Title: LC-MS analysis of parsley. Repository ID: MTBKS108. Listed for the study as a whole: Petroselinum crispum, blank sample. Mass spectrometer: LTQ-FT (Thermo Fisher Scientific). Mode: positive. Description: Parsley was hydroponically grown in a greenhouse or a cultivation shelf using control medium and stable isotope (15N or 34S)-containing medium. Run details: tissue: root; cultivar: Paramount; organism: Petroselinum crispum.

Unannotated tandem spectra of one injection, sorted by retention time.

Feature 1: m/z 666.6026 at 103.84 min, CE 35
- vs over 70%: 610.497, 648.763
- m 10 to 30%: 272.255, 296.355, 420.713, 438.169, 457.884, 494.300, 506.444, 510.764, 555.985, 620.302, 623.400, 634.691, 635.637, 636.342, 647.627, 650.347

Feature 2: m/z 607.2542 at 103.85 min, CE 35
- vs over 70%: 547.370
- m 10 to 30%: 548.381
- w up to 10%: 531.472, 534.470, 575.364, 579.505, 588.597, 589.443

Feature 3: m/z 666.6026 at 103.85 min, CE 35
- vs over 70%: 649.457
- m 10 to 30%: 365.426, 393.089, 407.233, 425.368, 499.347, 529.095, 529.814, 563.131, 565.356, 568.672, 607.558, 610.774, 621.627, 625.640, 635.378, 639.367, 650.478

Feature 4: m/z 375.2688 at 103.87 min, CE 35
- vs over 70%: 213.204, 291.261
- s 30 to 70%: 171.114, 185.223, 187.163, 195.164, 290.241, 319.244, 347.376, 357.324
- m 10 to 30%: 130.946, 143.097, 159.090, 199.191, 231.196, 277.212, 295.197, 305.191

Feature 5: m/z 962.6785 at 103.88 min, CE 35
- vs over 70%: 944.997
- s 30 to 70%: 946.044
- m 10 to 30%: 341.164, 478.841, 583.466, 593.565, 720.803, 734.004, 739.250, 869.932, 886.162, 888.622, 900.012, 903.072, 904.803, 926.755, 927.987, 934.651

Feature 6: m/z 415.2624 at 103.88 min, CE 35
- vs over 70%: 261.190, 396.432, 397.386
- s 30 to 70%: 255.222, 322.311, 327.182, 341.198, 383.204
- m 10 to 30%: 195.006, 209.189, 225.141, 267.086, 283.122, 297.345, 351.235, 369.972, 379.239, 386.696

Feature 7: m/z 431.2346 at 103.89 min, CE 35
- vs over 70%: 412.440, 413.399
- s 30 to 70%: 271.207, 311.331, 342.102, 343.228, 357.084, 381.232, 385.099, 394.986, 399.421
- m 10 to 30%: 197.084, 225.056, 239.251, 254.740, 299.153, 387.186, 389.220

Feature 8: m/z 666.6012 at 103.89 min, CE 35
- vs over 70%: 648.678
- s 30 to 70%: 647.809
- m 10 to 30%: 291.121, 295.202, 469.268, 481.707, 483.509, 500.535, 523.656, 529.413, 541.370, 554.196, 563.094, 563.998, 607.326, 611.003, 649.749, 652.899

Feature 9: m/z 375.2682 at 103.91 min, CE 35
- vs over 70%: 213.161
- s 30 to 70%: 185.087, 187.148, 195.106, 291.217, 347.357, 357.367
- m 10 to 30%: 131.014, 143.026, 157.114, 159.114, 171.077, 239.189, 277.170, 290.250, 295.311, 305.230, 319.301

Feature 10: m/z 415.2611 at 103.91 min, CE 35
- vs over 70%: 261.254
- s 30 to 70%: 369.452, 396.489, 397.489
- m 10 to 30%: 209.888, 255.154, 327.167, 341.035, 395.876
- w up to 10%: 193.089, 197.193, 211.118, 248.052, 258.775, 283.179, 331.275, 379.334, 384.351

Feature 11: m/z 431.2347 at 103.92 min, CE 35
- vs over 70%: 412.428, 413.344
- s 30 to 70%: 343.088, 367.415, 399.377
- m 10 to 30%: 238.814, 243.793, 267.171, 276.241, 299.189, 311.362, 342.016, 359.902, 381.189, 384.209, 387.420, 389.355, 414.313

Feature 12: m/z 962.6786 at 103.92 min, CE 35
- vs over 70%: 944.984
- s 30 to 70%: 945.984
- m 10 to 30%: 463.732, 603.560, 621.520, 683.647, 902.734
- w up to 10%: 404.953, 521.644, 673.949, 872.787, 875.759, 878.156, 903.498, 913.563, 917.072, 928.896, 930.734

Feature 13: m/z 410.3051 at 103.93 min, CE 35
- vs over 70%: 391.352, 392.389
- s 30 to 70%: 275.247, 375.419
- m 10 to 30%: 243.185, 276.296, 351.352, 352.344, 356.236, 364.401, 374.744
- w up to 10%: 238.145, 273.259, 283.348, 294.117, 307.355, 373.447, 393.318

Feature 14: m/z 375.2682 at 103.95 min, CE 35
- vs over 70%: 213.116
- s 30 to 70%: 159.108, 171.107, 185.045, 187.065, 195.072, 291.283, 347.386, 357.302
- m 10 to 30%: 130.939, 143.090, 199.125, 235.073, 277.221, 290.259, 295.370, 305.269, 319.247

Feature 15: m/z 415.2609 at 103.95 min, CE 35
- vs over 70%: 261.145
- s 30 to 70%: 397.409
- m 10 to 30%: 248.136, 255.154, 341.138, 365.419, 369.277
- w up to 10%: 173.215, 235.027, 247.110, 307.268, 368.179, 370.978, 373.357, 377.237, 383.082, 384.163, 387.773

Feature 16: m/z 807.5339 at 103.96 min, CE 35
- vs over 70%: 749.791, 790.031
- s 30 to 70%: 521.359, 675.699, 747.841, 761.582, 789.048, 790.969
- m 10 to 30%: 477.288, 487.573, 488.988, 533.792, 575.734, 645.016, 663.645, 735.931, 750.642, 762.970

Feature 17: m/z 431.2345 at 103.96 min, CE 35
- vs over 70%: 413.315
- s 30 to 70%: 271.192, 343.189, 357.091, 385.168, 412.166
- m 10 to 30%: 207.066, 225.043, 263.137, 327.009, 340.819, 342.163, 360.005, 367.201, 371.064, 381.107, 387.433, 399.318

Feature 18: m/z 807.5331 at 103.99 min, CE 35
- vs over 70%: 749.739, 789.271
- s 30 to 70%: 415.248, 417.281, 635.719, 639.803, 677.483, 736.010, 747.825
- m 10 to 30%: 321.288, 377.271, 393.323, 503.410, 541.451, 633.955, 659.765, 761.578, 790.899

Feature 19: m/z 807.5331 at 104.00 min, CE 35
- vs over 70%: 613.569, 706.421
- s 30 to 70%: 446.460, 551.243, 566.467, 733.632, 748.120, 790.395, 791.026
- m 10 to 30%: 453.299, 519.320, 525.644, 538.099, 624.876, 636.766, 746.674, 750.735, 772.742

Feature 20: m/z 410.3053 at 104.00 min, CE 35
- vs over 70%: 391.420, 392.375
- s 30 to 70%: 375.220
- m 10 to 30%: 157.165, 271.180, 275.113, 276.300, 352.348, 373.898, 381.252, 393.198, 410.308
- w up to 10%: 227.176, 252.191, 296.370, 299.361, 356.292, 378.384

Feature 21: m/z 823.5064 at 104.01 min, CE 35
- vs over 70%: 550.389, 791.667, 805.505
- s 30 to 70%: 361.390, 495.356, 523.527, 545.463, 693.488, 719.836, 763.883, 777.657, 779.641
- m 10 to 30%: 466.175, 506.448, 509.733, 549.450, 689.794, 806.273

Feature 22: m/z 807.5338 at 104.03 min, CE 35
- vs over 70%: 677.370, 705.519, 789.106, 789.876
- s 30 to 70%: 299.238, 311.237, 415.733, 509.421, 576.344, 579.443, 594.907, 635.569, 749.772, 762.409
- m 10 to 30%: 433.378, 477.566, 592.482, 634.302

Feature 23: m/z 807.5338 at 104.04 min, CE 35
- vs over 70%: 613.596
- s 30 to 70%: 673.801, 762.486, 775.611
- m 10 to 30%: 303.133, 333.365, 362.442, 462.800, 566.466, 576.735, 660.243, 678.524, 723.789, 747.101, 749.591, 750.808, 763.366, 791.779

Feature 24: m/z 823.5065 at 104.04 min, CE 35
- vs over 70%: 805.702
- s 30 to 70%: 550.485, 623.760, 642.175, 647.744, 765.712, 804.893
- m 10 to 30%: 307.299, 551.618, 629.620, 666.937, 692.661, 712.713, 721.605, 774.422, 777.595, 780.281, 795.917

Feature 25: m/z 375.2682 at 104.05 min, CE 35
- vs over 70%: 213.089, 291.255
- s 30 to 70%: 185.188, 347.296, 357.345, 358.338
- m 10 to 30%: 159.047, 171.188, 187.091, 195.169, 214.133, 235.106, 249.158, 277.299, 292.272, 305.281, 319.299, 320.372

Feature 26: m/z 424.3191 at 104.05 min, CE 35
- vs over 70%: 375.289, 391.359
- s 30 to 70%: 363.370, 392.313
- m 10 to 30%: 364.357, 405.419, 406.384
- w up to 10%: 229.122, 271.243, 279.256, 297.289, 311.322, 335.360, 337.389, 373.353, 393.367, 395.375, 396.383

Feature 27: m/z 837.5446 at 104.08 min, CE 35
- vs over 70%: 761.674, 765.877, 777.840, 791.953
- s 30 to 70%: 490.148, 601.847, 603.782, 623.463, 641.568, 655.740, 737.727, 749.350, 767.583, 775.868, 778.696, 792.896, 810.168, 819.235

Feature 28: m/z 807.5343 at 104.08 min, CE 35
- vs over 70%: 613.528
- s 30 to 70%: 589.365, 673.782, 706.610, 790.434
- m 10 to 30%: 415.401, 435.383, 462.327, 508.439, 549.777, 688.723, 707.725, 708.573, 749.445, 763.146, 763.762, 776.865, 791.512

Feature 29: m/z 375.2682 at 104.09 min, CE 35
- vs over 70%: 213.118, 291.250
- s 30 to 70%: 187.079, 195.214, 347.401, 357.388
- m 10 to 30%: 143.122, 157.052, 159.156, 171.179, 185.214, 214.162, 249.156, 290.288, 292.226, 295.293, 305.289, 319.279

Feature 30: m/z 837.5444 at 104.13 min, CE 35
- vs over 70%: 463.420, 718.905, 819.109, 819.897
- s 30 to 70%: 255.269, 422.849, 445.473, 481.579, 512.087, 633.472, 651.702, 675.606, 693.792, 717.760, 751.862, 777.314, 791.764, 809.692

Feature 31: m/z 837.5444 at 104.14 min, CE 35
- vs over 70%: 820.314
- s 30 to 70%: 445.405, 657.507, 777.845, 780.831, 793.656
- m 10 to 30%: 520.171, 547.410, 612.839, 644.069, 647.011, 663.490, 674.814, 687.732, 710.595, 718.829, 806.506, 811.333

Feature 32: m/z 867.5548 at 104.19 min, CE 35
- vs over 70%: 835.625, 837.557, 848.643
- s 30 to 70%: 809.645, 839.942, 849.530, 850.343
- m 10 to 30%: 314.262, 661.785, 672.867, 706.243, 708.896, 713.370, 737.081, 745.859, 754.646, 807.965, 821.887

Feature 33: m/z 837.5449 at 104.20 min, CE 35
- vs over 70%: 717.754, 819.858
- s 30 to 70%: 494.925, 551.504, 585.347, 622.565, 677.638, 776.763, 780.642, 791.794, 793.967, 818.981
- m 10 to 30%: 603.485, 667.656, 675.654, 778.930, 796.943, 805.621

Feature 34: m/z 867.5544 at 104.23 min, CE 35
- vs over 70%: 809.836, 835.655
- s 30 to 70%: 445.445, 849.952
- m 10 to 30%: 521.516, 585.585, 637.772, 638.463, 643.532, 653.640, 689.646, 726.493, 727.532, 791.794, 806.104, 821.953, 823.726, 848.602

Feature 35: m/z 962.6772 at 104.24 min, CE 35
- vs over 70%: 902.001, 943.837
- s 30 to 70%: 671.590
- m 10 to 30%: 530.400, 599.590, 603.496, 719.768, 732.747, 766.682, 773.920, 778.067, 796.446, 861.829, 864.980, 900.403, 904.632, 926.083, 944.761

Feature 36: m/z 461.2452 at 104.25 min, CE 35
- vs over 70%: 443.469
- s 30 to 70%: 366.151, 401.235, 415.385, 429.405
- m 10 to 30%: 144.147, 193.172, 207.218, 209.195, 211.121, 253.317, 326.351, 389.468, 391.383, 403.806, 424.395, 425.298, 432.489

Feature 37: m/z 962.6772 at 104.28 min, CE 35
- vs over 70%: 944.641
- s 30 to 70%: 651.624, 671.957, 901.935, 943.589
- m 10 to 30%: 310.260, 487.674, 683.536, 703.303, 760.468, 776.562, 831.664, 884.994, 887.846, 903.739, 916.071, 926.905, 928.245

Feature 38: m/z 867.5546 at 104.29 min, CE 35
- vs over 70%: 849.532
- s 30 to 70%: 385.267, 654.460, 685.562, 719.580, 764.057, 767.852, 792.569, 805.607, 809.683, 823.698, 837.778, 848.492
- m 10 to 30%: 532.443, 599.235, 681.732, 703.691, 835.841

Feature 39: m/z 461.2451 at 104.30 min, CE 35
- vs over 70%: 443.336
- s 30 to 70%: 192.861, 375.365, 442.422
- m 10 to 30%: 208.947, 236.141, 255.225, 305.182, 333.180, 357.310, 360.722, 373.385, 391.333, 401.448, 402.848, 411.149, 415.399, 429.020

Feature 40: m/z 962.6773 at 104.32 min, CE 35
- vs over 70%: 943.998, 944.866
- s 30 to 70%: 467.554, 683.604, 727.594, 777.258, 785.750, 823.834, 872.075, 901.191, 901.806, 933.867
- m 10 to 30%: 665.600, 667.569, 704.771, 715.200, 791.275, 899.887

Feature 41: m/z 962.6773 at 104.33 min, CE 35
- vs over 70%: 945.869
- s 30 to 70%: 671.809, 683.421, 903.743, 913.997, 917.667, 919.150, 944.932
- m 10 to 30%: 393.436, 457.391, 565.425, 577.531, 727.656, 738.864, 833.480, 862.923, 895.835, 928.036

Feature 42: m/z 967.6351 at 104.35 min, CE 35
- vs over 70%: 683.549
- s 30 to 70%: 687.518
- w up to 10%: 405.327, 521.536, 525.550, 805.694

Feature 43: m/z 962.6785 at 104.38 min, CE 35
- vs over 70%: 832.625, 903.806, 945.047
- s 30 to 70%: 481.169, 548.650, 599.274, 629.521, 675.525, 732.563, 734.873, 861.854, 873.967, 889.797, 899.335, 901.822, 931.527, 934.576, 945.880

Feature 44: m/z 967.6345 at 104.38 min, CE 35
- vs over 70%: 683.508
- s 30 to 70%: 687.552
- w up to 10%: 521.493, 525.564, 805.808

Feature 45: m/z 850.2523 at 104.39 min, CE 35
- vs over 70%: 710.069, 790.779, 832.755
- s 30 to 70%: 480.563, 485.581, 519.468, 535.697, 553.294, 554.528, 555.129, 648.816, 671.333, 721.184, 789.525, 803.833, 806.256, 820.812, 831.426

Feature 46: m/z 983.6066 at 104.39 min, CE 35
- vs over 70%: 699.474
- m 10 to 30%: 703.509, 925.988, 938.819, 965.969
- w up to 10%: 557.563, 701.657, 797.009, 821.787, 849.560, 895.254, 896.116, 920.155, 921.878, 923.065, 924.118, 925.046, 964.946

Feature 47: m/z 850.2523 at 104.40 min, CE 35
- vs over 70%: 832.975
- s 30 to 70%: 519.826, 728.070, 731.405, 794.244, 804.664, 805.905, 807.687, 834.851
- m 10 to 30%: 448.517, 502.579, 557.644, 580.561, 605.446, 642.718, 720.382, 721.705, 762.637

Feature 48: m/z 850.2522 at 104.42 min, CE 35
- vs over 70%: 832.760
- s 30 to 70%: 368.318, 525.657, 601.379, 643.471, 662.839, 716.814, 721.431, 748.708, 762.814, 776.014, 777.962, 790.551, 805.711, 807.043, 817.840, 834.701
- m 10 to 30%: 419.382

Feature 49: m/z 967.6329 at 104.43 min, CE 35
- vs over 70%: 683.539
- s 30 to 70%: 687.545
- w up to 10%: 405.299, 521.532, 525.479, 805.705

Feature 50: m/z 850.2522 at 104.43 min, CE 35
- vs over 70%: 832.964, 833.895
- s 30 to 70%: 338.087, 353.154, 375.141, 463.245, 580.738, 676.013, 751.732, 763.621, 765.738, 789.769, 793.925, 805.399, 817.549, 819.652, 821.683, 823.103

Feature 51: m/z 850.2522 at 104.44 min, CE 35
- vs over 70%: 657.457, 833.872
- s 30 to 70%: 527.293, 563.749, 659.688, 792.890, 806.539, 834.738
- m 10 to 30%: 304.076, 391.187, 463.478, 607.950, 639.504, 705.825, 739.328, 747.619, 781.991, 791.721

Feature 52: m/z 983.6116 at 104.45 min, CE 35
- vs over 70%: 699.572
- m 10 to 30%: 703.532, 723.609, 821.596, 923.136, 924.134, 924.903, 939.090, 965.360, 966.215
- w up to 10%: 467.838, 623.755, 685.696, 728.070, 800.771, 836.934, 838.860, 860.243

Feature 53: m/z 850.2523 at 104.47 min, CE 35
- vs over 70%: 475.327, 789.856, 831.801
- s 30 to 70%: 281.309, 535.522, 603.329, 608.647, 687.720, 717.704, 718.469, 724.123, 724.748, 762.391, 832.881
- m 10 to 30%: 480.252, 662.504, 678.531, 804.599

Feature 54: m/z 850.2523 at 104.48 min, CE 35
- vs over 70%: 657.470, 807.979, 834.076
- s 30 to 70%: 369.389, 594.603, 646.198, 649.639, 791.743, 835.134
- m 10 to 30%: 461.157, 584.564, 595.441, 640.655, 685.571, 722.468, 767.748, 794.953, 819.658

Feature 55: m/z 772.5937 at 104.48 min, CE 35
- vs over 70%: 754.669
- s 30 to 70%: 713.793, 714.607, 753.882
- m 10 to 30%: 500.514, 545.502, 559.892, 610.646, 710.505, 712.298, 726.728, 736.708
- w up to 10%: 338.310, 442.291, 523.312, 563.703, 683.746, 744.583

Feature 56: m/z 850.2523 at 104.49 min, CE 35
- vs over 70%: 791.958, 833.513
- s 30 to 70%: 279.060, 481.524, 531.145, 575.342, 697.468, 708.720, 713.804, 718.820, 790.493, 793.108, 793.984, 805.490, 807.912, 818.354
- m 10 to 30%: 267.105, 832.663

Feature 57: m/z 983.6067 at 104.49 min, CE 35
- vs over 70%: 699.510
- s 30 to 70%: 965.566
- m 10 to 30%: 703.530, 727.709, 821.682, 921.910, 922.932, 924.200, 937.414, 947.323
- w up to 10%: 337.152, 415.472, 653.732, 670.794, 671.580, 711.965, 920.821, 926.329

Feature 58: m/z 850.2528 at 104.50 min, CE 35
- vs over 70%: 657.692
- s 30 to 70%: 551.434, 660.700, 662.464, 699.252, 715.758, 748.159, 771.958, 803.654, 805.889, 834.751
- m 10 to 30%: 473.367, 523.392, 692.789, 719.932, 791.783, 793.622, 824.088

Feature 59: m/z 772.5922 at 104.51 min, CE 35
- vs over 70%: 754.726
- s 30 to 70%: 684.500, 712.780
- m 10 to 30%: 385.047, 433.139, 508.449, 550.521, 562.561, 611.742, 613.178, 637.960, 669.978, 671.446, 710.562, 717.982, 740.023, 742.810, 755.701

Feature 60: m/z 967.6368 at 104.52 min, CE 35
- vs over 70%: 683.532
- s 30 to 70%: 684.569, 687.526
- m 10 to 30%: 688.564
- w up to 10%: 347.256, 405.334, 521.475, 522.493, 525.505, 805.733, 806.731
